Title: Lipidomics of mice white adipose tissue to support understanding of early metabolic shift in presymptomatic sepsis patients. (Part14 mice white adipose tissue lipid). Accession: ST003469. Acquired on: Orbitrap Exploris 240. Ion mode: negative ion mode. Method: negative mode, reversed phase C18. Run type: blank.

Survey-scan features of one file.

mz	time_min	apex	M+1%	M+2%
902.113	7.65	3.9e6	73	59
595.100	7.65	1.7e6	51	38
793.168	7.65	1.4e6	75	91
854.061	7.80	2.2e6	56	46
852.063	7.81	1.8e6	75	-
843.167	7.81	1.2e6	69	58
1032.091	7.96	6.6e6	78	60
1042.120	7.96	5.6e6	64	47
1030.093	7.96	5.2e6	87	-
1040.122	7.96	5.1e6	95	-
1051.152	8.00	2.9e6	80	-
946.201	8.02	1.8e6	-	-
223.028	8.03	1.1e7	-	-
1022.197	8.03	7.2e6	86	51
941.205	8.03	6.8e6	84	105
968.223	8.03	3.2e6	79	87
297.047	8.03	3.1e6	-	-
977.230	8.03	2.2e6	93	83
224.027	8.03	1.6e6	-	-
203.087	8.03	1.5e6	-	-
951.233	8.04	8.7e7	92	84
313.078	8.04	3.0e7	22	13
239.060	8.04	2.0e7	-	-
387.097	8.04	4.9e6	28	15
202.079	8.04	4.8e6	12	-
461.116	8.04	2.8e6	37	20
240.058	8.04	2.6e6	11	-
1025.195	8.04	2.2e6	40	-
241.056	8.05	2.0e6	-	-
1050.150	8.06	3.1e6	-	-
1021.196	8.07	7.6e6	-	-
1053.154	8.07	1.3e6	54	-
816.178	8.10	1.4e6	63	43
743.139	8.12	5.5e7	71	56
797.603	8.12	7.0e6	46	13
833.188	8.12	6.3e6	75	67
789.144	8.12	4.3e6	65	58
815.178	8.12	1.5e6	-	-
869.165	8.14	6.1e6	75	94
896.184	8.14	2.6e6	83	75
950.181	8.14	2.2e6	48	-
922.077	8.18	1.1e7	82	104
947.181	8.18	5.9e6	79	69
903.152	8.18	5.7e6	83	70
932.105	8.19	9.0e6	83	67
960.051	8.19	1.7e6	64	53
958.053	8.19	1.5e6	80	-
892.084	8.30	1.3e6	71	83
996.095	9.04	1.8e6	87	106
1006.124	9.06	1.6e6	89	78
202.079	9.48	1.3e6	10	-
972.106	9.52	4.4e6	65	55
970.108	9.52	3.7e6	77	-
961.211	9.52	2.5e6	80	64
980.133	9.52	2.0e6	82	98
962.077	9.53	2.4e6	70	62
817.157	9.53	2.1e6	69	66
996.095	9.53	1.7e6	88	103
960.079	9.53	1.6e6	79	-
1006.124	9.54	1.3e6	85	74
803.105	9.83	1.5e6	77	63
1048.013	9.84	1.8e6	68	59
1046.015	9.85	1.4e6	85	-
206.973	10.10	1.6e6	5	2
965.195	10.16	1.3e6	91	89
1025.161	10.28	1.8e6	99	94
1110.106	10.41	1.5e6	51	-
743.139	10.45	6.8e6	74	61
817.157	10.46	1.4e6	72	56
239.060	10.47	1.1e7	-	-
1096.217	10.47	5.9e6	96	58
240.059	10.47	1.4e6	11	-
1052.250	10.47	1.4e6	-	-
1017.222	10.48	6.2e6	69	49
1015.224	10.48	5.1e6	96	-
1042.242	10.48	3.1e6	96	86
1025.252	10.49	5.5e7	97	91
313.078	10.49	1.2e7	21	13
223.028	10.49	7.8e6	-	-
387.097	10.50	3.9e6	33	20
202.079	10.50	3.6e6	15	-
297.047	10.50	1.4e6	-	-
1051.249	10.50	1.4e6	-	-
203.087	10.50	1.3e6	-	-
1095.216	10.51	6.6e6	-	-
1117.139	10.51	4.0e6	70	40
1109.107	10.51	2.7e6	-	-
1124.169	10.51	2.3e6	98	98
1020.221	10.51	1.7e6	60	25
1053.248	10.51	1.2e6	-	-
1116.139	10.56	5.1e6	-	-
1104.112	10.56	4.3e6	95	-
1106.110	10.57	6.2e6	81	64
1114.140	10.57	4.4e6	94	-
988.046	11.40	2.3e6	70	56
986.048	11.40	1.9e6	82	-
1046.124	12.51	3.7e6	75	54
1044.126	12.51	2.9e6	83	-
1036.096	12.51	2.1e6	77	72
1035.230	12.51	1.7e6	-	-
1054.155	12.51	1.3e6	93	-
1034.098	12.51	1.3e6	87	-
1037.230	12.51	1.2e6	56	34
1056.154	12.54	1.4e6	-	-
1036.231	12.55	1.4e6	-	-
1081.179	12.74	1.2e6	-	-
1092.058	12.76	2.4e6	71	61
1102.087	12.76	2.3e6	62	42
1011.200	12.76	1.9e6	85	85
1100.088	12.76	1.9e6	90	-
206.973	12.76	1.6e6	-	-
1090.059	12.76	1.6e6	92	-
1102.087	13.03	2.8e6	63	49
1100.089	13.03	2.4e6	91	-
1092.058	13.03	2.2e6	70	58
1081.173	13.03	1.4e6	75	72
1090.060	13.04	1.7e6	85	-
966.195	13.06	3.0e6	-	-
875.144	13.06	1.3e6	75	71
593.122	13.15	1.8e6	55	48
1184.124	13.15	1.7e6	-	-
1180.126	13.16	5.2e6	74	71
1170.236	13.16	4.3e6	93	62
1190.158	13.16	3.3e6	80	63
1188.159	13.16	2.9e6	92	-
1099.271	13.18	1.4e8	107	103
239.060	13.18	4.4e7	-	-
223.028	13.18	4.0e7	-	-
313.078	13.18	1.6e7	22	13
202.079	13.18	1.1e7	10	-
387.097	13.18	7.2e6	27	18
224.027	13.18	5.1e6	-	-
225.025	13.18	3.4e6	-	-
203.087	13.18	3.2e6	-	-
1168.258	13.18	2.0e6	-	-
1198.188	13.18	1.7e6	97	89
1125.269	13.18	1.6e6	98	97
1089.242	13.19	9.1e6	85	108
1071.167	13.19	7.1e6	97	109
240.058	13.19	6.5e6	8	6
241.056	13.19	5.0e6	-	-
1169.236	13.19	4.7e6	-	-
1115.211	13.19	4.4e6	63	75
1116.267	13.19	3.4e6	86	83
297.047	13.19	3.3e6	20	-
203.074	13.19	1.6e6	-	-
1167.256	13.19	1.5e6	-	-
965.194	13.20	3.7e7	94	83
1025.161	13.20	1.5e7	-	-
875.144	13.20	1.3e7	85	78
1027.160	13.20	1.3e7	61	33
893.155	13.20	2.5e6	75	79
803.105	13.20	2.3e6	72	55
1183.124	13.20	2.3e6	-	-
1173.233	13.20	1.7e6	46	-
1178.123	13.21	2.7e6	110	-
1011.200	13.25	4.4e6	89	81
1085.128	13.25	1.4e6	-	-
1087.128	13.25	1.3e6	67	40
877.144	13.30	3.8e6	63	-
1003.169	13.30	2.3e6	64	45
970.191	13.30	2.0e6	-	-
1001.171	13.30	2.0e6	93	-
1030.184	13.30	1.4e6	57	39
1090.157	13.37	1.5e6	63	-
1089.161	13.37	1.4e6	-	-
1025.161	13.40	2.4e7	100	94
1139.154	13.41	3.0e6	79	93
1162.053	13.41	2.3e6	76	63
1063.136	13.41	2.1e6	59	46
1160.055	13.41	2.1e6	95	-
1062.138	13.41	1.7e6	-	-
1152.022	13.41	1.7e6	78	62
1088.158	13.41	1.6e6	-	-
1061.138	13.41	1.3e6	-	-
951.233	13.43	4.6e6	92	79
1011.200	13.45	8.5e6	97	84
965.194	13.48	3.8e7	94	84
1003.169	13.48	6.2e6	65	49
1079.187	13.48	5.5e6	90	95
1100.088	13.48	5.0e6	85	103
1001.171	13.48	5.0e6	97	-
1092.057	13.48	4.8e6	65	53
1028.187	13.48	3.3e6	99	96
1090.059	13.48	3.2e6	88	-
1033.185	13.48	1.2e6	58	62
875.144	13.49	1.4e7	85	77
1111.118	13.49	1.6e6	88	60
894.156	13.49	1.4e6	-	-
951.233	13.53	3.4e7	92	80
1019.221	13.53	5.5e6	93	81
941.205	13.53	4.4e6	80	109
815.178	13.53	3.0e6	80	75
905.228	13.53	2.5e6	91	79
1032.090	13.53	2.1e6	68	55
1040.122	13.53	1.8e6	80	106
743.139	13.53	1.7e6	65	61
593.122	13.53	1.6e6	52	30
1030.094	13.53	1.3e6	81	-
1120.143	13.56	2.7e6	64	55
